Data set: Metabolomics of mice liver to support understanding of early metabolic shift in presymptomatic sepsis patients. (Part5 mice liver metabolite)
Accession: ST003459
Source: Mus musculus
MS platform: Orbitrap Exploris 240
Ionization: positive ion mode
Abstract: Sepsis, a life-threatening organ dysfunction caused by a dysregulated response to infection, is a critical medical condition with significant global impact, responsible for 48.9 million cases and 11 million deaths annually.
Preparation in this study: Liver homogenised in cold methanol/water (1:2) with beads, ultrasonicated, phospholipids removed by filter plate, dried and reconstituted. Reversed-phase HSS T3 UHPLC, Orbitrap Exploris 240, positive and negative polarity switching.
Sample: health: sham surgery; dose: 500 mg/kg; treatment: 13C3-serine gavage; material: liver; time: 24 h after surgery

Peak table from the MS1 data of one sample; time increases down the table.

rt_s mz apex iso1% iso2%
332 104.053 1.2e6 - -
332 127.050 9.4e5 - -
332 276.155 7.0e5 - -
332 502.262 5.6e5 24 -
332 567.877 5.2e5 67 -
332 187.108 4.0e5 - -
332 126.118 4.0e5 - -
332 298.138 3.9e5 - -
332 529.832 3.6e5 - -
332 544.769 3.4e5 - -
332 243.097 1.7e5 - -
333 360.214 9.0e5 33 -
333 390.188 2.5e5 - -
333 100.076 2.2e5 - -
333 302.160 2.1e5 - -
333 606.328 2.1e5 67 -
333 385.208 2.0e5 - -
333 378.921 2.0e5 - -
333 348.177 1.7e5 - -
333 340.150 1.6e5 - -
333 307.708 1.3e6 36 -
333 215.139 1.3e6 11 -
333 251.106 1.1e6 - -
333 667.844 6.9e5 59 -
333 171.113 5.2e5 - -
333 134.081 3.7e5 - -
333 130.086 2.7e5 - -
333 484.240 2.4e5 - -
333 209.102 2.2e5 - -
333 157.097 1.7e5 - -
333 389.253 1.6e5 - -
334 131.049 1.2e6 8 -
334 373.281 1.1e6 24 -
334 421.256 8.5e5 - -
334 487.257 4.3e5 58 -
334 542.275 2.7e5 52 -
334 167.083 2.5e5 - -
334 331.234 2.3e5 - -
334 352.214 2.1e5 - -
334 317.182 2.0e5 - -
334 121.078 1.6e5 - -
335 550.163 1.2e6 - -
335 347.193 1.1e6 - -
335 266.011 1.1e6 13 12
335 375.224 9.9e5 16 -
335 385.085 9.0e5 22 -
335 103.054 5.6e5 - -
335 369.175 4.9e5 - -
335 714.235 4.7e5 - -
335 572.145 4.6e5 - -
335 247.111 4.5e5 - -
335 549.155 4.0e5 - -
335 378.213 3.6e5 - -
335 349.154 3.2e5 - -
335 405.228 3.1e5 - -
335 557.293 2.7e5 - -
335 485.308 2.5e5 - -
335 107.049 2.4e5 - -
335 304.187 2.2e5 - -
335 407.067 1.7e5 - -
335 743.358 1.6e5 - -
335 492.777 1.6e5 - -
335 373.256 5.2e5 - -
335 246.145 4.1e5 - -
335 361.245 3.8e5 - -
335 271.109 3.5e5 - -
335 150.058 3.1e5 - -
335 384.772 2.9e5 42 -
335 464.250 2.5e5 - -
335 208.133 1.9e5 - -
336 643.391 1.6e6 76 -
336 381.177 2.1e5 - -
336 361.208 1.7e5 - -
336 555.307 1.6e5 - -
337 429.263 7.2e5 80 -
337 80.049 6.3e5 - -
337 417.246 4.1e5 18 -
337 300.217 3.0e5 - -
337 568.297 2.1e5 - -
337 589.307 1.9e5 115 -
337 288.192 1.3e6 14 -
337 118.086 8.6e5 - -
337 242.150 6.2e5 - -
337 282.142 5.0e5 - -
337 409.245 4.9e5 - -
337 338.859 4.8e5 51 -
337 416.262 4.4e5 - -
337 311.687 3.8e5 27 -
337 213.160 3.3e5 - -
337 507.785 2.4e5 54 -
337 281.107 2.3e5 - -
337 222.149 1.9e5 - -
337 345.224 1.7e5 - -
337 359.104 1.7e5 - -
338 203.139 1.9e6 10 -
338 485.359 1.7e6 27 -
338 328.094 9.9e5 - -
338 570.325 8.5e5 28 -
338 476.271 8.4e5 26 -
338 283.129 7.3e5 - -
